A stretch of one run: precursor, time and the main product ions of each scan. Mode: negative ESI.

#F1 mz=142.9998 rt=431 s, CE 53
#Ion m/z	int [%]
51.2437	80
55.4984	78
62.9581	82
65.2069	91
72.7331	79
88.4358	92
91.9919	100
102.5745	72
103.2275	97

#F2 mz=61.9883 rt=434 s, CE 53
#Ion m/z	int [%]
61.9883	100

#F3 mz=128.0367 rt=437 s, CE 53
#Ion m/z	int [%]
52.3103	8
59.6930	7
86.2366	7
87.3915	7
91.9907	20
100.4716	8
102.3160	9
109.1627	9
128.0367	100

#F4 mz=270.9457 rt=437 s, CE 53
#Ion m/z	int [%]
78.9193	100

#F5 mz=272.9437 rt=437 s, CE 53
#Ion m/z	int [%]
80.9174	100

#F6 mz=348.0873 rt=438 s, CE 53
#Ion m/z	int [%]
58.0298	67
69.9316	24
74.0252	49
87.0566	32
88.9137	30
91.9913	76
128.0371	33
343.1767	37
348.0885	100

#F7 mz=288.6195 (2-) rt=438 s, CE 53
#Ion m/z	int [%]
51.1908	6
70.4080	6
78.4984	5
79.9578	89
80.9658	8
90.3513	5
91.9920	15
96.9611	100
116.8896	5
118.9225	5
146.3945	6
164.6984	6
183.0805	6
202.3508	7
203.2274	6
219.3384	7
282.6560	7
288.6206	14
425.0760	6
455.2139	7
480.2783	26

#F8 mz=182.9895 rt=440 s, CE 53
#Ion m/z	int [%]
68.9959	100
112.9872	23

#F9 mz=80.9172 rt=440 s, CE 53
#Ion m/z	int [%]
80.9173	100

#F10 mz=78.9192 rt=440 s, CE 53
#Ion m/z	int [%]
78.9193	100

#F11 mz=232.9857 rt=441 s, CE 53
#Ion m/z	int [%]
80.9174	100
154.5882	2
229.8885	2

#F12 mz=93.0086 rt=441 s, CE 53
#Ion m/z	int [%]
65.0149	100
66.0290	48
79.7717	43
93.0104	90

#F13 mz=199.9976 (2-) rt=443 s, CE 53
#Ion m/z	int [%]
54.1908	5
54.7034	5
54.9208	6
71.9230	7
77.8309	6
79.9578	100
81.4246	6
91.9915	33
99.6023	7
119.0518	29
121.0311	47
203.6542	8
247.0623	7
358.1235	7

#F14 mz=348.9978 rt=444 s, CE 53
#Ion m/z	int [%]
80.9174	100

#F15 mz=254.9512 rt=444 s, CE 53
#Ion m/z	int [%]
61.9883	43
78.9193	100
80.9173	53
87.0094	16
91.9887	11
91.9935	9
153.8171	5
175.0264	7

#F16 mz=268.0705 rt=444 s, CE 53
#Ion m/z	int [%]
65.0146	15
65.9985	19
66.0181	5
67.0022	7
71.0254	2
91.9895	3
92.0262	49
93.0237	8
93.0300	35
108.0217	35
109.0188	4
109.0255	18
126.0323	50
127.0362	29
135.0328	100
136.0369	85

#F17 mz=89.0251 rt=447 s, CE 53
#Ion m/z	int [%]
53.0730	1
56.0760	1
71.0142	4
87.0096	2
89.0252	100

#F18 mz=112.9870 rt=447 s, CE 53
#Ion m/z	int [%]
68.9959	100
112.9870	4

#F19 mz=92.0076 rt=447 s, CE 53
#Ion m/z	int [%]
50.7272	67
53.1454	84
57.3166	98
60.7988	77
62.3701	80
69.4277	80
71.5112	87
75.5233	100
83.2382	87

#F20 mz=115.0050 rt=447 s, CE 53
#Ion m/z	int [%]
71.0141	100
80.9496	26
91.9892	45
91.9943	37
107.9008	32

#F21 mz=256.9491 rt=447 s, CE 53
#Ion m/z	int [%]
71.0141	4
78.0581	4
80.9173	100
87.0094	14
91.9926	7
115.1400	5
148.1168	5
175.0254	9
193.7695	5

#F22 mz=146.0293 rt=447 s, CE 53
#Ion m/z	int [%]
51.5040	73
55.7123	69
63.4719	76
64.7680	80
65.2862	85
65.5982	79
66.6043	90
66.7636	78
80.1191	78
86.7028	87
116.2987	93
125.7871	100

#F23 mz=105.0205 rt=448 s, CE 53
#Ion m/z	int [%]
59.0137	28
64.9513	13
72.9935	36
75.0093	28
91.9896	19
105.0207	100

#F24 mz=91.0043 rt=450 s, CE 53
#Ion m/z	int [%]
53.9464	78
55.0563	61
58.9538	80
64.9824	94
72.9015	100
74.0851	84
85.0900	84
85.9906	90

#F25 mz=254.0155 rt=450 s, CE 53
#Ion m/z	int [%]
61.9884	100

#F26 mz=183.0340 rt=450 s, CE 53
#Ion m/z	int [%]
68.9958	100
80.9656	9
112.9871	26

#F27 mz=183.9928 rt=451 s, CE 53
#Ion m/z	int [%]
56.9933	8
68.9959	100
69.9994	63
74.0397	9
79.0781	9
80.9657	28
91.9886	20
91.9935	19
113.9908	12

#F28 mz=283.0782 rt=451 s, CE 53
#Ion m/z	int [%]
57.9219	4
60.0802	3
61.9883	100
125.1651	4

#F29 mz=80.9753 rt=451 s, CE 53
#Ion m/z	int [%]
70.2359	100

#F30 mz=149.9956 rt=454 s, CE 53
#Ion m/z	int [%]
52.9655	38
63.0603	35
81.9998	46
91.9924	100

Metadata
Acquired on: Thermo Q Exactive Orbitrap
Study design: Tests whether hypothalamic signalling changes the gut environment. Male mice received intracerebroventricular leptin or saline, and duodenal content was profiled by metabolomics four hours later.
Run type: pooled QC
Sample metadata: sample source: Quality Control; treatment group: Quality Control; material: Duodenum
Project: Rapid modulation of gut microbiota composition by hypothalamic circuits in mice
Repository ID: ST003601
